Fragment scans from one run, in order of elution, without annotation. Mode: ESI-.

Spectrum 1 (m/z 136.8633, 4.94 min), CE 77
{"peaks": [[46.0015,0.07],[90.0955,0.05],[136.8629,1.00]]}

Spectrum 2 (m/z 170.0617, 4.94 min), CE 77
{"peaks": [[72.0092,0.43],[97.0757,0.07],[109.0756,0.11],[153.0654,1.00]]}

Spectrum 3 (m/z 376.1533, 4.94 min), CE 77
{"peaks": [[56.9114,0.96],[60.9682,1.00],[154.9400,0.99],[197.7676,1.00]]}

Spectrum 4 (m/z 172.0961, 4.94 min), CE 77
{"peaks": [[74.0135,0.37],[118.9699,0.44],[128.0014,0.32],[155.0702,1.00],[172.0969,0.40]]}

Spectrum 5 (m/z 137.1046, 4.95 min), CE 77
{"peaks": [[46.0017,0.01],[90.0958,0.01],[137.1047,1.00]]}

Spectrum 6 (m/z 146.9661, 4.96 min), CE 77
{"peaks": [[45.9935,0.03],[61.9884,1.00]]}

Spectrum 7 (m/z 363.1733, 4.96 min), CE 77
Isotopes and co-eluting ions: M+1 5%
{"peaks": [[72.0094,0.09],[153.0654,0.39],[170.0920,1.00],[290.9611,0.03],[321.9683,0.03]]}

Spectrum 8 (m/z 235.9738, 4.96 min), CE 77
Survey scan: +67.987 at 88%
{"peaks": [[59.0140,1.00],[177.0929,0.24],[190.8797,0.13],[192.1171,0.18]]}

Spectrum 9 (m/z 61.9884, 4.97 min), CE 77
{"peaks": [[45.9935,0.07],[61.9884,1.00]]}

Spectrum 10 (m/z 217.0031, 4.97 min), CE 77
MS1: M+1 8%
{"peaks": [[49.0588,0.04],[59.0139,1.00],[174.9926,0.25],[189.1657,0.04],[217.0040,0.10]]}

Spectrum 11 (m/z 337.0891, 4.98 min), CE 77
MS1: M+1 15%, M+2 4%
{"peaks": [[61.9886,1.00],[71.7621,0.59],[84.5426,0.59]]}

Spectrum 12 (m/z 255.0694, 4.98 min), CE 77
{"peaks": [[52.4335,0.04],[61.9884,1.00],[70.0920,0.04],[97.3120,0.04],[143.4107,0.05]]}

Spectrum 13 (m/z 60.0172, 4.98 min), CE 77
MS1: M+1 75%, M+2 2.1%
{"peaks": [[60.0173,1.00]]}

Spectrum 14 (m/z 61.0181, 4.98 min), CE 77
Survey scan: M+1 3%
{"peaks": [[61.0181,1.00]]}

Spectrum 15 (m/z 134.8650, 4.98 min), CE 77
{"peaks": [[45.6255,0.02],[53.7901,0.01],[61.6087,0.02],[99.9259,0.03],[134.8656,1.00]]}

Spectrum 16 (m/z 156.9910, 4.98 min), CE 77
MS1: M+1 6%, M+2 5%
{"peaks": [[59.0139,1.00],[78.4812,0.09],[116.8225,0.10],[125.4146,0.09],[137.0288,0.10]]}

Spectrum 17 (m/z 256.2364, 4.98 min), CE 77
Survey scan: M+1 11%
{"peaks": [[54.0525,0.11],[256.2363,1.00]]}

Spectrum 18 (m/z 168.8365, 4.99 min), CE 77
{"peaks": [[59.0051,0.05],[72.0091,0.50],[96.0722,0.09],[108.0724,0.15],[152.0621,1.00],[168.8358,0.22]]}

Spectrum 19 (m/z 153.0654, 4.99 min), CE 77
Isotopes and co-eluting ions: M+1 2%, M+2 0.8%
{"peaks": [[40.0193,0.18],[109.0756,1.00],[121.9634,0.19],[153.0656,0.80]]}

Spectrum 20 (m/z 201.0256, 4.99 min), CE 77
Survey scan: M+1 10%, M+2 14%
{"peaks": [[59.0139,1.00],[157.0364,0.05],[201.0253,0.06]]}

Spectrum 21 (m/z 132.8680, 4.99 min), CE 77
{"peaks": [[44.6675,0.02],[44.9754,0.02],[46.8064,0.02],[132.8681,1.00]]}

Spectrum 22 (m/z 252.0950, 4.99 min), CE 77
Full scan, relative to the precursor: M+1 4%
{"peaks": [[72.0094,0.11],[153.0655,0.59],[170.0921,1.00]]}

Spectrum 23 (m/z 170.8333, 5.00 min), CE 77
{"peaks": [[72.0093,0.23],[73.0125,0.27],[107.0932,0.05],[109.0758,0.07],[110.0789,0.12],[141.0641,0.06],[153.0655,0.16],[153.1832,0.06],[154.0688,1.00],[170.8334,0.37]]}

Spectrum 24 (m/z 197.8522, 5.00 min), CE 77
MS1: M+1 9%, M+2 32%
{"peaks": [[45.9935,0.08],[56.0494,0.09],[61.9885,1.00],[94.8675,0.08],[140.8781,0.08],[197.8523,0.08]]}

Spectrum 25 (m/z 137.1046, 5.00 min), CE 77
{"peaks": [[46.0016,0.01],[90.0958,0.01],[137.1047,1.00]]}

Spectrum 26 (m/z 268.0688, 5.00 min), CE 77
{"peaks": [[149.9711,0.17],[153.0654,0.35],[170.0926,1.00]]}

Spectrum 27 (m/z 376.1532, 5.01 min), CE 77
{"peaks": [[69.9760,0.71],[170.0920,1.00],[241.2091,0.79],[258.7240,0.75]]}

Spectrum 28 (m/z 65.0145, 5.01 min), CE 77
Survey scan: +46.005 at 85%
{"peaks": [[65.0146,1.00]]}

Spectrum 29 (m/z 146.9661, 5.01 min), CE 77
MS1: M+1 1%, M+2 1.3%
{"peaks": [[45.9935,0.03],[61.9884,1.00],[146.9660,0.01]]}

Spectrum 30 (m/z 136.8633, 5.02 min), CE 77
{"peaks": [[46.0015,0.07],[90.0960,0.16],[136.8629,1.00]]}

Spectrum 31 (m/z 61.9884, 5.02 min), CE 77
{"peaks": [[45.9935,0.07],[61.9884,1.00]]}

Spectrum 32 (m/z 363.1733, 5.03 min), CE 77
{"peaks": [[72.0093,0.14],[78.1029,0.05],[153.0660,0.44],[170.0920,1.00]]}

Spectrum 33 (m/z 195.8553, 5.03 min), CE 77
{"peaks": [[49.7554,0.07],[53.3112,0.09],[61.6714,0.07],[61.9884,1.00],[183.6800,0.06]]}

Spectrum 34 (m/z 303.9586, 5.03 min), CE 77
{"peaks": [[61.9592,0.33],[72.0093,0.65],[170.0919,0.82],[267.9844,1.00]]}

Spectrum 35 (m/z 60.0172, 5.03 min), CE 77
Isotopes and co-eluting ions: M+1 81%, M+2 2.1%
{"peaks": [[60.0173,1.00]]}

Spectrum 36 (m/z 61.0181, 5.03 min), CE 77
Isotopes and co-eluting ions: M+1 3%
{"peaks": [[61.0181,1.00]]}

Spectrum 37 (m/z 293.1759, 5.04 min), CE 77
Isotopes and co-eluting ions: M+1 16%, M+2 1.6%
{"peaks": [[71.0140,0.07],[96.9602,0.05],[192.1153,0.05],[220.1470,0.45],[221.1547,1.00],[236.1055,0.62],[293.1784,0.03]]}

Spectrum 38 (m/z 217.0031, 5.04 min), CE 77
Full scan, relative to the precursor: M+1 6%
{"peaks": [[59.0139,1.00],[137.1187,0.04],[174.9925,0.24],[190.7939,0.03],[217.0030,0.10]]}

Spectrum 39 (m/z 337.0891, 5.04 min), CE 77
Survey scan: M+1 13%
{"peaks": [[61.9886,1.00],[78.7809,0.40],[102.8260,0.36],[107.6780,0.37],[109.9148,0.39],[116.3486,0.31],[126.2739,0.37]]}

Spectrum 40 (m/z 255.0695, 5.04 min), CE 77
{"peaks": [[61.9884,1.00],[170.0929,0.07]]}

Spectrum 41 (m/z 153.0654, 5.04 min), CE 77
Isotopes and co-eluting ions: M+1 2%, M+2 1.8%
{"peaks": [[56.2864,0.20],[57.5945,0.26],[58.8502,0.22],[63.0398,0.26],[64.7134,0.22],[92.8375,0.22],[109.0757,1.00],[153.0657,0.90]]}

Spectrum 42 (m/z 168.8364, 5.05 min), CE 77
{"peaks": [[55.0781,0.09],[72.0090,0.44],[78.0494,0.08],[108.0725,0.15],[152.0622,1.00],[168.8364,0.52]]}

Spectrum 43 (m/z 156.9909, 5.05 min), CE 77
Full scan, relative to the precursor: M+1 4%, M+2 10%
{"peaks": [[59.0138,1.00],[91.8668,0.09],[107.8705,0.09],[112.9229,0.11]]}

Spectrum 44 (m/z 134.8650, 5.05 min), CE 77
{"peaks": [[48.0252,0.02],[104.1045,0.02],[134.8655,1.00]]}

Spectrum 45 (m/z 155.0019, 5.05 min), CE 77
{"peaks": [[69.4787,0.91],[73.1357,1.00],[81.2973,0.89],[149.5347,0.99]]}

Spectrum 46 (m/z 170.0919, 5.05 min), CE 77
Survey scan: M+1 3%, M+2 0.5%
{"peaks": [[72.0092,0.42],[97.0756,0.06],[109.0755,0.10],[153.0655,1.00],[170.0919,0.74]]}

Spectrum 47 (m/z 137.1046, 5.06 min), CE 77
{"peaks": [[46.0016,0.01],[90.0958,0.01],[137.1047,1.00]]}

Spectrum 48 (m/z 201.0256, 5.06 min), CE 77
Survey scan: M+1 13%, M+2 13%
{"peaks": [[59.0139,1.00],[61.9885,0.02],[157.0361,0.05],[201.0258,0.07]]}

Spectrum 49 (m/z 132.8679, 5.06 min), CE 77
{"peaks": [[41.9147,0.02],[44.4625,0.02],[49.6058,0.02],[53.6641,0.02],[58.8926,0.02],[75.6515,0.02],[132.8680,1.00]]}

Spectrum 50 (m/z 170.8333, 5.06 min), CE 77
{"peaks": [[53.9547,0.08],[61.8940,0.07],[72.0090,0.13],[73.0128,0.20],[153.0649,0.15],[154.0688,0.63],[170.8335,1.00]]}

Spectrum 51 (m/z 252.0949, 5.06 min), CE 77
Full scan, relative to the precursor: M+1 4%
{"peaks": [[58.2283,0.07],[62.4999,0.08],[72.0093,0.13],[146.3362,0.07],[153.0650,0.48],[170.0920,1.00]]}

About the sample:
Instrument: Thermo Orbitrap Exploris 240
Sample: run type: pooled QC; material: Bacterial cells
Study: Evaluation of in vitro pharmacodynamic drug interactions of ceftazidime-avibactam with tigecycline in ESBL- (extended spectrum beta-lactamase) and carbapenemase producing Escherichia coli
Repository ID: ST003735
